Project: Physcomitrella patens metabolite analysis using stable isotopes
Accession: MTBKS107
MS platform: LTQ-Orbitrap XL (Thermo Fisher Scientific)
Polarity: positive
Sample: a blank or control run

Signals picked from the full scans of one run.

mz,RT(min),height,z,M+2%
493.017,30.50,2.3e4,-,-
197.675,30.50,5.2e3,-,-
241.180,30.50,4.9e3,-,-
110.522,30.66,1.5e4,-,-
175.096,30.66,6.6e3,-,-
447.272,30.74,1.4e4,-,-
248.149,30.74,5.5e3,-,-
471.257,30.82,9.3e3,-,-
471.232,30.82,7.2e3,-,-
548.319,30.82,5.9e3,-,-
378.212,30.82,5.1e3,-,-
228.986,30.82,4.8e3,-,-
496.312,30.82,4.7e3,-,-
219.195,30.86,1.7e4,-,-
145.122,30.86,1.6e4,-,-
148.019,30.86,1.3e4,-,-
754.544,30.86,5.6e3,-,-
434.304,30.90,6.4e4,1,-
234.141,30.90,1.4e4,-,-
254.654,30.95,8.1e3,-,-
324.202,30.95,5.8e3,-,-
416.294,30.99,2.4e4,-,-
732.565,30.99,1.0e4,-,-
440.268,31.07,8.6e3,-,-
306.191,31.11,1.3e4,-,-
392.228,31.11,1.1e4,-,-
690.559,31.11,5.2e3,-,-
107.506,31.11,5.1e3,-,-
322.222,31.11,5.0e3,-,-
112.018,31.15,2.4e4,-,-
406.280,31.15,7.3e3,-,-
336.238,31.27,5.5e3,-,-
316.212,31.27,4.7e3,-,-
353.214,31.32,9.4e3,-,-
371.225,31.32,7.9e3,-,-
420.278,31.32,5.0e3,-,-
379.277,31.36,1.4e4,-,-
524.412,31.36,7.8e3,-,-
410.275,31.40,5.6e3,-,-
470.288,31.44,1.8e4,-,-
110.522,31.44,1.3e4,-,-
388.233,31.44,4.6e3,-,-
266.173,31.52,3.7e4,-,-
227.164,31.52,4.8e3,-,-
289.249,31.56,6.4e4,1,-
275.233,31.56,3.6e4,-,-
155.107,31.56,1.4e4,-,-
627.397,31.56,9.3e3,-,-
109.522,31.56,4.8e3,-,-
745.596,31.60,2.3e4,-,-
197.672,31.60,5.5e3,-,-
111.522,31.60,5.3e3,-,-
111.020,31.64,6.5e4,-,-
469.251,31.64,4.6e4,-,-
473.244,31.64,2.2e4,-,-
721.577,31.64,2.1e4,1,-
524.412,31.64,8.5e3,-,-
396.259,31.64,7.1e3,-,-
183.988,31.64,6.4e3,-,-
327.217,31.64,5.6e3,-,-
112.018,31.73,2.1e4,-,-
530.283,31.73,1.2e4,-,-
727.586,31.73,9.2e3,-,-
289.165,31.73,6.0e3,-,-
348.238,31.73,5.4e3,-,-
422.257,31.77,5.8e3,-,-
404.228,31.77,4.9e3,-,-
360.238,31.85,9.3e3,-,-
288.290,31.89,9.4e3,-,-
470.255,31.89,9.1e3,-,-
512.307,31.89,5.6e3,-,-
105.091,31.89,5.0e3,-,-
417.297,32.02,5.3e3,-,-
378.776,32.06,3.5e4,-,-
744.593,32.10,5.0e4,-,-
301.165,32.10,5.0e3,-,-
726.583,32.15,2.1e4,-,-
376.233,32.15,1.1e4,-,-
436.254,32.15,9.3e3,-,-
404.264,32.15,8.6e3,-,-
422.238,32.15,7.3e3,-,-
332.243,32.15,5.0e3,-,-
408.223,32.19,1.1e4,-,-
362.217,32.19,9.0e3,-,-
532.355,32.23,3.9e4,-,-
446.275,32.23,5.5e3,-,-
487.261,32.23,5.4e3,-,-
533.359,32.36,1.3e4,-,-
110.522,32.36,1.1e4,-,-
346.222,32.36,8.7e3,-,-
480.280,32.36,5.9e3,-,-
374.217,32.36,5.4e3,-,-
318.191,32.40,1.1e4,-,-
762.604,32.40,8.3e3,1,-
466.265,32.40,6.2e3,-,-
510.291,32.40,4.9e3,-,-
490.260,32.44,1.7e4,-,-
382.243,32.44,6.0e3,-,-
458.278,32.44,5.1e3,-,-
325.201,32.44,4.6e3,-,-
232.191,32.53,1.4e4,-,-
288.253,32.57,5.1e4,1,-
378.249,32.57,1.3e4,-,-
445.292,32.57,7.5e3,-,-
334.186,32.61,1.0e4,-,-
348.202,32.61,8.0e3,-,-
412.254,32.61,5.0e3,-,-
215.128,32.65,5.7e4,1,-
181.122,32.65,3.6e4,-,-
205.642,32.65,1.4e4,-,-
213.149,32.65,1.1e4,-,-
450.270,32.65,8.9e3,-,-
260.186,32.65,8.3e3,-,-
243.159,32.65,5.4e3,-,-
376.269,32.65,4.9e3,-,-
123.080,32.69,1.7e4,-,-
230.175,32.69,1.4e4,-,-
195.138,32.69,5.1e3,-,-
214.180,32.78,1.8e4,-,-
434.294,32.78,5.7e3,-,-
258.206,32.78,4.9e3,-,-
542.317,32.78,4.6e3,-,-
703.566,32.82,9.4e3,-,-
448.254,32.91,6.1e3,-,-
471.232,32.95,7.1e3,-,-
392.264,32.99,8.7e3,1,-
112.018,33.03,2.3e4,-,-
304.285,33.08,2.8e4,-,-
110.522,33.08,1.0e4,-,-
728.578,33.12,2.0e4,-,-
471.256,33.12,9.6e3,-,-
179.070,33.12,5.4e3,-,-
197.667,33.20,5.0e3,-,-
753.541,33.24,1.2e4,-,-
155.107,33.29,1.3e4,-,-
111.522,33.29,5.8e3,-,-
191.164,33.33,4.8e4,1,-
187.959,33.33,6.1e3,-,-
208.191,33.33,5.6e3,-,-
475.241,33.33,5.1e3,-,-
271.153,33.33,5.0e3,-,-
390.212,33.33,4.6e3,-,-
444.289,33.37,2.9e4,-,-
239.164,33.37,6.0e3,-,-
214.253,33.41,6.0e3,-,-
515.236,33.46,1.7e4,-,-
372.319,33.46,4.7e3,-,-
1039.871,33.50,1.7e4,-,-
226.657,33.50,1.1e4,-,-
438.270,33.50,8.7e3,-,-
1015.852,33.50,5.3e3,1,-
364.233,33.54,1.3e4,-,-
396.223,33.54,1.0e4,-,-
304.285,33.58,1.6e4,-,-
322.186,33.58,1.5e4,-,-
336.202,33.58,9.1e3,-,-
468.280,33.58,6.9e3,-,-
139.075,33.62,2.8e4,-,-
350.217,33.62,9.7e3,-,-
424.254,33.62,8.9e3,-,-
110.522,33.67,8.7e3,-,-
498.291,33.67,4.7e3,-,-
230.248,33.71,1.9e4,-,-
410.238,33.71,8.5e3,-,-
183.988,33.71,5.4e3,-,-
408.314,33.71,5.3e3,-,-
248.149,33.75,1.4e4,-,-
478.301,33.75,6.7e3,-,-
276.181,33.75,6.3e3,-,-
304.212,33.75,5.3e3,-,-
390.267,33.79,1.0e4,-,-
454.265,33.79,8.6e3,-,-
471.261,33.79,7.5e3,-,-
471.230,33.79,7.4e3,-,-
375.256,33.79,6.0e3,-,-
187.959,33.79,5.1e3,-,-
258.206,33.84,2.4e4,-,-
228.269,33.92,2.3e4,-,-
380.228,33.92,1.4e4,-,-
746.601,34.01,5.3e3,-,-
528.301,34.01,5.2e3,-,-
452.285,34.09,7.5e3,-,-
762.523,34.09,4.7e3,-,-
112.018,34.17,2.3e4,-,-
758.532,34.17,5.3e3,-,-
1046.811,34.17,4.9e3,-,-
743.506,34.17,4.7e3,-,-
523.410,34.22,4.7e4,-,-
731.562,34.22,2.1e4,-,-
181.122,34.22,1.2e4,-,-
215.128,34.22,1.1e4,-,-
255.196,34.22,8.8e3,-,-
690.560,34.22,7.5e3,-,-
197.670,34.22,4.8e3,-,-
237.185,34.26,3.4e4,-,-
418.298,34.26,9.0e3,-,-
524.307,34.26,5.0e3,-,-
300.253,34.26,4.8e3,-,-
482.296,34.30,6.5e3,-,-
339.235,34.34,8.3e3,-,-
418.244,34.34,5.9e3,-,-
523.911,34.38,3.6e4,2,-
420.314,34.38,1.1e4,-,-
362.254,34.38,8.4e3,-,-
538.322,34.38,5.8e3,-,-
506.296,34.38,5.6e3,-,-
360.265,34.38,5.2e3,-,-
197.671,34.38,5.1e3,-,-
774.550,34.43,1.4e4,-,-
1040.874,34.43,5.8e3,-,-
853.705,34.43,4.7e3,-,-
293.211,34.47,5.2e3,-,-
408.259,34.51,1.1e4,-,-
200.972,34.51,4.6e3,-,-
773.547,34.55,3.1e4,-,-
394.244,34.55,1.1e4,-,-
466.301,34.55,6.6e3,-,-
432.259,34.55,5.9e3,-,-
508.312,34.55,5.6e3,-,-
617.176,34.55,4.7e3,-,-
355.230,34.59,1.7e4,-,-
185.154,34.59,1.1e4,-,-
110.522,34.59,8.6e3,-,-
713.551,34.59,6.1e3,-,-
526.322,34.59,5.2e3,-,-
552.338,34.59,4.9e3,-,-
754.578,34.59,4.8e3,-,-
406.298,34.68,1.4e4,-,-
392.300,34.68,7.7e3,-,-
334.222,34.72,9.3e3,-,-
227.128,34.72,6.6e3,-,-
687.560,34.72,4.7e3,-,-
317.196,34.76,1.4e4,-,-
222.170,34.80,5.1e4,-,-
187.959,34.80,4.9e3,-,-
688.558,34.85,6.5e4,-,-
1038.868,34.85,2.1e4,-,-
729.581,34.85,9.1e3,-,-
311.222,34.85,8.7e3,-,-
371.291,34.85,6.3e3,-,-
854.207,34.85,5.1e3,-,-
673.585,34.85,4.9e3,-,-
422.293,34.89,9.9e3,-,-
110.522,34.89,6.8e3,-,-
474.247,34.89,5.2e3,-,-
344.316,34.89,4.8e3,-,-
376.306,34.97,5.5e3,-,-
150.091,35.01,7.8e3,-,-
434.238,35.10,4.9e3,-,-
332.243,35.14,5.2e3,-,-
112.018,35.18,2.1e4,-,-
404.283,35.23,7.8e3,-,-
512.273,35.27,5.9e4,1,-
490.301,35.27,5.3e3,-,-
762.523,35.27,5.0e3,-,-
232.980,35.31,2.9e4,-,-
101.071,35.31,1.1e4,-,-
300.290,35.31,9.7e3,-,-
390.249,35.31,8.7e3,-,-
303.884,35.31,6.7e3,-,-
295.227,35.35,1.7e4,-,-
520.312,35.35,5.7e3,-,-
746.587,35.39,5.2e3,-,-
197.669,35.39,5.0e3,-,-
273.254,35.48,3.7e4,1,-
250.178,35.48,2.5e4,-,-
217.180,35.48,1.4e4,-,-
757.528,35.48,7.7e3,-,-
259.238,35.52,2.2e4,-,-
110.522,35.52,8.7e3,-,-
211.169,35.52,6.7e3,-,-
185.153,35.52,6.3e3,-,-
422.275,35.56,6.8e3,-,-
731.245,35.64,5.0e3,-,-
197.671,35.64,4.6e3,-,-
436.309,35.69,8.6e3,-,-
241.074,35.69,8.3e3,-,-
335.012,35.69,6.8e3,-,-
224.063,35.73,5.4e4,-,-
316.284,35.77,5.0e4,1,-
112.087,35.81,5.1e3,-,-
761.497,35.85,4.9e3,-,-
471.257,35.90,7.7e3,-,-
439.353,35.98,1.5e4,-,-
973.883,35.98,5.3e3,-,-
373.241,36.02,1.1e4,-,-
524.414,36.02,7.8e3,-,-
494.296,36.07,7.2e3,-,-
255.159,36.07,6.6e3,-,-
476.285,36.07,6.1e3,-,-
272.222,36.11,3.6e4,-,-
144.982,36.11,8.1e3,-,-
374.254,36.11,6.5e3,-,-
741.546,36.11,5.9e3,-,-
422.238,36.11,4.7e3,-,-
471.231,36.16,8.7e3,-,-
464.286,36.16,8.5e3,-,-
471.263,36.16,8.0e3,-,-
197.670,36.16,5.0e3,-,-
240.196,36.24,1.1e4,-,-
330.264,36.29,5.6e3,-,-
507.937,36.29,5.2e3,-,-
462.306,36.33,5.6e3,-,-
344.279,36.33,4.8e3,-,-
378.285,36.37,7.0e3,-,-
231.195,36.42,4.9e3,-,-
741.470,36.42,4.8e3,-,-
364.269,36.46,1.5e4,-,-
313.237,36.46,1.0e4,-,-
406.244,36.46,7.7e3,-,-
406.335,36.46,6.3e3,-,-
396.259,36.46,5.1e3,-,-
408.278,36.51,1.2e4,-,-
420.259,36.55,1.0e4,-,-
374.290,36.55,7.9e3,-,-
346.259,36.59,1.2e4,-,-
344.243,36.63,6.6e3,-,-
395.222,36.63,5.2e3,-,-
646.587,36.63,4.8e3,-,-
416.264,36.63,4.7e3,-,-
705.449,36.68,9.7e3,-,-
358.249,36.68,8.6e3,-,-
266.239,36.68,7.8e3,-,-
574.366,36.68,7.4e3,-,-
362.290,36.68,5.8e3,-,-
249.210,36.72,3.2e4,-,-
249.200,36.72,2.7e4,-,-
266.227,36.72,1.0e4,-,-
322.295,36.72,5.7e3,-,-
188.622,36.72,5.0e3,-,-
188.632,36.72,4.7e3,-,-
350.290,36.76,1.8e4,-,-
197.671,36.76,6.5e3,-,-
159.969,36.76,5.2e3,-,-
188.623,36.76,4.7e3,-,-
271.188,36.80,5.4e4,1,-
249.212,36.80,2.0e4,-,-
115.112,36.80,1.7e4,-,-
249.218,36.80,1.1e4,-,-
336.274,36.80,1.0e4,-,-
287.162,36.80,8.7e3,-,-
234.141,36.80,4.9e3,-,-
363.293,36.84,1.0e4,-,-
188.629,36.84,5.3e3,-,-
249.190,36.88,7.6e3,-,-
742.504,36.88,7.3e3,-,-
641.381,36.88,7.2e3,-,-
578.636,36.88,5.8e3,-,-
255.195,36.88,5.5e3,-,-
462.270,36.88,5.4e3,-,-
188.626,36.88,5.2e3,-,-
814.573,36.88,5.1e3,-,-
158.154,36.92,4.8e4,-,-
112.087,36.92,4.7e3,-,-
487.261,36.96,5.6e3,-,-
328.248,37.01,5.8e3,-,-
504.324,37.05,3.9e4,-,-
413.233,37.05,9.6e3,-,-
448.291,37.05,7.9e3,-,-
344.316,37.05,7.8e3,-,-
360.274,37.05,7.4e3,-,-
314.269,37.05,5.9e3,-,-
706.452,37.05,5.8e3,-,-
735.481,37.05,5.8e3,-,-
460.290,37.05,5.6e3,-,-
578.825,37.05,5.6e3,-,-
516.268,37.05,5.2e3,-,-
566.192,37.05,5.2e3,-,-
499.241,37.09,8.5e3,-,-
471.263,37.09,5.3e3,-,-
767.503,37.13,5.9e4,1,-
789.485,37.13,3.6e4,1,-
253.086,37.13,1.4e4,-,-
112.018,37.18,2.2e4,-,-
381.311,37.22,1.3e4,-,-
578.799,37.22,5.3e3,-,-
371.363,37.27,1.9e4,-,-
170.096,37.31,8.1e3,-,-
536.343,37.31,4.9e3,-,-
426.288,37.35,1.4e4,-,-
588.382,37.35,8.2e3,-,-
197.154,37.40,4.9e3,-,-
371.327,37.44,3.9e4,1,-
502.244,37.44,6.4e3,-,-
450.306,37.44,4.7e3,-,-
197.117,37.49,5.0e3,-,-
566.354,37.49,4.9e3,-,-
751.432,37.57,5.6e3,-,-
560.387,37.57,4.6e3,-,-
361.277,37.62,1.0e4,-,-
186.981,37.62,6.6e3,-,-
388.269,37.62,6.5e3,-,-
304.300,37.66,2.0e4,-,-
493.361,37.66,1.9e4,-,-
492.317,37.66,5.4e3,-,-
754.544,37.66,5.0e3,-,-
471.232,37.71,4.7e3,-,-
172.170,37.75,1.2e4,-,-
399.254,37.75,9.6e3,-,-
524.412,37.75,8.4e3,-,-
